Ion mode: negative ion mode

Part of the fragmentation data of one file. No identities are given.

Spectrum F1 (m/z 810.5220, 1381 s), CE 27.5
  61.988 (100.00)

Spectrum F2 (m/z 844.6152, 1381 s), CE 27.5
  61.988 (100.00)

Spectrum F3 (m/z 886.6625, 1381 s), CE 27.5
  61.988 (100.00)

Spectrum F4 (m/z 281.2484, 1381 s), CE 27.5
  281.313 (0.79)
  281.248 (100.00)
  281.218 (2.62)
  281.183 (0.87)

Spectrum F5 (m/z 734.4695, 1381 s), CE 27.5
  61.988 (100.00)

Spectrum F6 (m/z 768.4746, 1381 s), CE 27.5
  61.988 (100.00)

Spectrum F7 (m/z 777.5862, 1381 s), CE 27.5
  61.988 (100.00)

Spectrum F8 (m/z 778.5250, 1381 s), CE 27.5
  61.988 (100.00)

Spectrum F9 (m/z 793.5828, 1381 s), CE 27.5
  295.230 (7.15)
  281.248 (8.81)
  269.212 (5.11)
  255.233 (10.94)
  125.097 (8.80)
  61.988 (100.00)

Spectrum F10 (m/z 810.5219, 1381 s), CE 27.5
  61.988 (100.00)

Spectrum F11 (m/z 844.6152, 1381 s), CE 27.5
  61.988 (100.00)

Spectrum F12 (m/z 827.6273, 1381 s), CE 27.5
  98.336 (4.16)
  61.988 (100.00)

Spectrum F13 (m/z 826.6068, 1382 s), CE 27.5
  61.988 (100.00)

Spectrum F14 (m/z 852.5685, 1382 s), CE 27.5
  61.988 (100.00)

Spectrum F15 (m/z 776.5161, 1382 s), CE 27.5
  61.988 (100.00)

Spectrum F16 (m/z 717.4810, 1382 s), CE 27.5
  98.334 (8.40)
  61.988 (100.00)

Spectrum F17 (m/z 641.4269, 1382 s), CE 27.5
  281.249 (30.00)
  255.233 (100.00)
  187.098 (29.03)
  171.103 (55.27)
  125.097 (47.78)
  111.082 (53.37)
  97.066 (74.17)
  61.988 (46.66)

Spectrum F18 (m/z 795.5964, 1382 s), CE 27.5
  255.233 (5.31)
  125.097 (6.59)
  61.988 (100.00)

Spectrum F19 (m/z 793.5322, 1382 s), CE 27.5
  295.229 (9.59)
  281.247 (11.00)
  269.212 (9.02)
  255.232 (14.78)
  125.097 (15.25)
  61.988 (100.00)

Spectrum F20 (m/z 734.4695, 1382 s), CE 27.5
  61.988 (100.00)

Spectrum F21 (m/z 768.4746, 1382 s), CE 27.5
  61.988 (100.00)

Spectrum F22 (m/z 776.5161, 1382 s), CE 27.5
  61.988 (100.00)

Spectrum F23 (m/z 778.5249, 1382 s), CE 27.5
  61.988 (100.00)

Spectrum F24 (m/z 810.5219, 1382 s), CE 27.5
  61.988 (100.00)

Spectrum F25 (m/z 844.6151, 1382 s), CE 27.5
  61.988 (100.00)

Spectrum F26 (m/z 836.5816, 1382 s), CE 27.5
  61.988 (100.00)

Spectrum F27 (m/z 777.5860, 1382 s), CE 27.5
  61.988 (100.00)

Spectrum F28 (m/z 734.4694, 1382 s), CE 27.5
  61.988 (100.00)

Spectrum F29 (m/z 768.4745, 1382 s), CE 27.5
  61.988 (100.00)

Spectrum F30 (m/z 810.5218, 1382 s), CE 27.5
  61.988 (100.00)
